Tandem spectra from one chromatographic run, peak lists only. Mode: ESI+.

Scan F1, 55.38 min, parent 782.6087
184.0056 335
599.5485 104
723.5834 999
739.5541 57

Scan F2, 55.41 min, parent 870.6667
184.0971 999
307.3202 45
309.2806 178
490.5446 41
505.3486 58
506.5300 59
587.6209 50
685.6530 76
687.7075 42
733.3979 49
755.4540 46
783.5586 65
810.5503 155
811.6356 183
852.7598 140

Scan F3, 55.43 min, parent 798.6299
183.9956 999
185.0713 144
186.0378 106
591.6811 68
615.4982 56
657.5309 66
711.6855 51
739.4098 255
755.5365 89

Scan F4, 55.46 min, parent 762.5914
184.0773 999
184.9823 223
186.0036 167
300.0920 40

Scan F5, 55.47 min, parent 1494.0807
627.5431 312
706.7244 174
707.6724 133
718.6545 195
719.6664 185
726.7115 162
732.5906 933
733.6304 999
734.6396 554
744.6567 69
746.5718 84
747.7654 123
748.6647 122
759.6360 118
760.6402 899
761.6146 740
762.6102 173
768.6117 315
774.6304 402
775.7023 364
776.6815 74
786.6082 128
787.6332 205
788.6957 80
943.6373 104
944.7214 153
1434.2490 154
1435.1364 73

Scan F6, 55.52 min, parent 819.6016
183.9787 999
185.0485 134
550.3613 78
551.4078 96
634.7418 75
678.6427 46
721.5892 54
759.9542 70
760.5869 526

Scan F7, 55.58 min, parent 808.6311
146.9817 133
184.0731 999
603.5342 56
625.5161 119

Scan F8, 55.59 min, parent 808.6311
183.9804 135
625.6160 133
749.5442 999

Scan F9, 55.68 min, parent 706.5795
162.0377 73
237.1823 83
370.1679 47
424.0946 117
544.4265 281
561.6071 451
583.5898 999
663.4563 147
688.2780 194

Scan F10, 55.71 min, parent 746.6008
184.0343 999
184.9869 252
186.0028 78
505.3714 60
506.4677 40
605.5757 108

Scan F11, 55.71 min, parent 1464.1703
718.7256 116
719.5816 226
720.8042 731
721.7007 75
734.9427 68
744.6781 999
745.7208 155
746.6664 55
759.5381 61
903.7062 41

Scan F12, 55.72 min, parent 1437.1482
718.6276 896
719.6524 429
720.6213 999
732.6453 170
733.6512 70
734.6602 128
901.6486 105
903.6805 55

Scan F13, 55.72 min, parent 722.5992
184.0731 999
185.0767 256
186.0775 108

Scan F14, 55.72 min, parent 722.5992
183.9870 999
185.0045 248
186.0076 117

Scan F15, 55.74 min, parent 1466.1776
719.6771 65
720.6949 868
721.6551 999
722.6412 261
734.6615 106
735.6711 132
744.6460 512
745.6554 678
746.6536 283
747.6088 67
758.6558 100
759.7194 153
760.7588 55
904.6594 56
927.7302 57
928.7358 100
1406.2097 75
1407.1927 61

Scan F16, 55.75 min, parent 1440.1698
718.5952 130
719.6636 189
720.6115 999
721.6000 287
722.6328 83
733.6356 40
734.6564 149
903.7437 84

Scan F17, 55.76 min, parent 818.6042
183.9966 999
550.3325 246
759.5497 887
760.4988 55

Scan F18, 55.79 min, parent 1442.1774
720.6237 773
721.6456 999
722.6556 347
734.6728 109
735.6745 155
736.6913 59
903.6831 61
904.6980 86

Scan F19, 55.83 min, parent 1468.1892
720.5982 684
721.6215 999
722.6263 766
723.6091 331
724.7092 77
734.6060 89
735.7158 103
736.7144 111
737.7560 42
744.6477 105
745.6107 271
746.6152 791
747.6349 857
748.6378 434
759.7216 42
760.7729 119
761.6442 202
762.5728 79
903.7094 42
904.7252 59
905.7639 54
929.6924 94
930.6766 90
931.6768 63
1408.1593 70
1409.2437 109

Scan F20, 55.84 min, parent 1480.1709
718.7166 155
719.7081 174
720.6489 999
721.7014 449
732.5814 66
733.7867 75
734.7032 277
735.7565 190
744.7479 74
745.6346 97
758.6523 399
759.6901 485
760.6418 715
761.7001 206
762.7219 47
772.6799 97
773.7704 83
774.6288 146
903.8599 82
942.7251 78
943.7720 115
1107.1941 58
1119.3105 119
1420.2712 78
1421.1544 45

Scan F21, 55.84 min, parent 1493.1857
718.6190 309
719.6544 106
720.6899 268
721.6656 388
722.6364 245
732.7604 73
735.7073 59
744.6456 321
745.6445 559
746.6472 999
747.6354 808
748.6355 463
749.6210 98
758.6675 62
759.6304 97
760.6409 158
761.6251 134
770.6350 189
771.6274 364
772.6154 279
774.6105 341
775.6411 125
785.7272 52
928.7085 49
929.6761 105
930.6932 57
1433.2106 114
1434.1820 61

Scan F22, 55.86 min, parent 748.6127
184.0730 999
185.0768 226
186.0774 108

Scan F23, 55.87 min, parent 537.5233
127.0238 54
139.1701 106
155.1807 156
183.0895 97
225.2807 999
375.8683 121
519.3705 154

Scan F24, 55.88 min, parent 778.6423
132.0208 85
153.1904 58
184.0732 999
185.0767 371
186.0775 315
187.8657 56
238.8168 60
250.0934 68
295.9347 65
321.3336 67
369.4566 67
379.9364 56
422.2245 70
442.2818 87
759.7767 71

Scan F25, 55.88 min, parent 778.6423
184.0352 77
186.1234 68
283.2408 40
293.2581 44
356.4279 43
360.2615 49
390.3869 55
392.3064 101
393.3760 174
419.2967 51
465.4379 54
484.8029 92
490.3914 113
495.4592 63
564.2804 98
591.7246 55
593.6394 326
617.7347 46
637.6890 999
760.7361 109

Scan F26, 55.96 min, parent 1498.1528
104.1071 58
184.0731 999
185.0770 191
186.0779 102
198.0886 162
464.3477 103
1297.3943 107
1298.6066 68

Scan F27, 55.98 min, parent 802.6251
184.0053 999
184.9815 293
186.1256 117
464.4489 139
617.6631 73

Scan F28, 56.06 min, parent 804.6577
124.9998 80
184.0729 999
185.0765 161
186.0770 163

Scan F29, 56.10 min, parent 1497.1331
124.9998 41
184.0732 999
185.0768 241
186.0777 130

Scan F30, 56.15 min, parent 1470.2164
124.9998 42
184.0732 999
185.0768 207
186.0778 105

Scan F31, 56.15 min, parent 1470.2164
720.7100 405
721.7261 695
722.6378 983
723.7025 437
724.6990 102
734.5869 56
735.6283 231
736.6174 194
737.6807 59
746.6990 308
747.6927 901
748.6624 999
749.6203 456
750.6900 158
760.7510 62
761.6418 120
762.7332 113
763.7023 87
904.8226 60
905.8003 47
906.8080 56
931.7802 59
932.8339 52
1410.2767 110
1411.2417 109

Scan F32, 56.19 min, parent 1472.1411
367.0324 67
720.7748 352
721.6547 999
722.7154 707
723.6176 365
724.7557 237
734.7305 189
736.7096 235
738.7943 115
747.6949 216
748.6134 651
749.7373 633
750.6919 533
751.7826 225
761.6342 133
762.8864 107
763.7462 134
764.8549 108
766.6245 83
808.8866 89
832.5497 50
904.9698 55
907.5503 135
933.8878 152
964.7677 84
1097.9312 153
1113.2615 206
1412.2208 94

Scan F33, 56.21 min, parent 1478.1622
718.8065 74
720.6868 214
732.5964 652
734.5725 118
744.7125 68
746.6313 999
747.6439 80
758.6188 93
759.9729 46
760.6896 269
831.8329 41
915.7057 67
1104.8608 72
1419.3853 55

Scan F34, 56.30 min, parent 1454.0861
702.6134 46
706.9586 190
707.7412 526
719.4773 82
720.7075 999
721.5842 522
732.7388 433
733.6552 444
734.6536 233
737.1262 124
746.8193 351
747.6868 572
748.6346 329
758.7393 53
760.9105 249
761.6357 61
805.6589 115
831.5684 48
890.7377 115
892.3789 78
903.6504 69
929.7209 122
931.8246 56
1129.8003 59
1172.8557 69
1394.4307 222
1449.6023 85

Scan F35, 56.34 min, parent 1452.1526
280.1235 82
505.4850 110
702.3469 173
705.8672 400
706.6634 523
720.7684 359
732.6652 477
734.8323 112
746.7599 999
747.4232 127
916.4329 87
929.6466 154
1101.5409 41
1179.0955 65
1393.2422 224
1410.8820 304

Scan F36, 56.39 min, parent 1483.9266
184.0731 999
185.0774 134
186.0768 63
1263.7203 47
1298.0598 124

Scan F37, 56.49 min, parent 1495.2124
746.6818 498
747.6726 999
748.6733 830
749.6787 193
760.7361 61
761.7438 187
762.7162 140
929.7567 41
930.7827 77
931.7360 78

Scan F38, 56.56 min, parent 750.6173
184.0731 999
185.0768 431
186.0775 457
187.0810 95

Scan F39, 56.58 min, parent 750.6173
184.0138 999
185.0761 574
186.0414 613
187.0666 120
390.2926 140
412.3447 120
567.4939 44
587.6168 41
609.5781 46
653.7416 77
707.5264 487
708.3611 145
732.7296 71
743.0272 41

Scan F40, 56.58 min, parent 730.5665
184.0730 620
293.3029 43
339.2890 607
340.2924 999
341.2956 615
390.2769 107
391.2802 173
392.2828 104

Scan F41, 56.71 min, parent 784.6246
184.0193 532
320.3539 40
487.2899 91
488.3341 303
489.2923 48
724.9335 51
725.6285 999

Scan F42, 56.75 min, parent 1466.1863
719.6633 65
720.6394 883
721.6010 47
734.7197 158
746.6318 999
747.6581 83
760.7573 156
903.7695 69
929.7144 98
1407.2424 64

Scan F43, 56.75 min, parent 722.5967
184.0732 999
185.0769 247
186.0776 104

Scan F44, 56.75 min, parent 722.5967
184.0102 999
185.0160 266
186.0637 105

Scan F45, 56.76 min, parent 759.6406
183.9686 999
605.6149 247
617.7886 49
618.6196 500
700.6122 84
741.6024 108
742.5289 41

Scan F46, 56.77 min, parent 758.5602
184.0658 306
292.3557 74
294.3358 999
320.2726 51
365.2026 67
437.6895 74
634.5491 331
635.5553 91
700.0347 102
715.5852 96
738.5826 160

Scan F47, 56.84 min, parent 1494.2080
720.6203 67
721.6396 74
746.6692 830
747.6533 999
748.6403 225
760.6492 141
761.6797 159
762.6823 41
772.6821 76
773.6718 102
929.7699 58
930.7024 77
1434.2987 44

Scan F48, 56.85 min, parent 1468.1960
719.8307 47
720.6940 560
721.7502 601
722.7548 59
734.7767 281
735.6868 190
746.7656 562
747.7789 999
748.9601 123
760.6680 44
777.4672 53
930.4696 45
1408.2314 114
1409.4152 41

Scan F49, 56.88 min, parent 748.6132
184.0216 999
184.9696 301
185.9966 113

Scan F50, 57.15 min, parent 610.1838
149.0448 166
221.0843 286
239.0948 129
266.9990 49
281.0510 153
285.0096 275
299.0615 180
344.9766 52
355.0700 999
400.9844 119
415.0365 93
418.9950 62

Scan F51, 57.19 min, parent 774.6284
183.9776 999
185.0137 231
186.0558 82
731.5177 201

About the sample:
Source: Homo sapiens
MS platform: LTQ Orbitrap Velos
Preparation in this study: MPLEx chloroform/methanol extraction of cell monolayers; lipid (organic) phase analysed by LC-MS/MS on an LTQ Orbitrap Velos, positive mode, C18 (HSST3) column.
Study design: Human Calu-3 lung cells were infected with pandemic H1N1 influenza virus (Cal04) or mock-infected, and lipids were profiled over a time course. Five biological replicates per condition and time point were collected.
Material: cultured lung cells, lipid extract
Treatment: mock infection
Extract: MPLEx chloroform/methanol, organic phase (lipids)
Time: 36 h
Strain: Calu-3
Method: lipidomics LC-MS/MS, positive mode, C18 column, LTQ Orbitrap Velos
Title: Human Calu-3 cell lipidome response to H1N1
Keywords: omics, lipidomics, H7N9
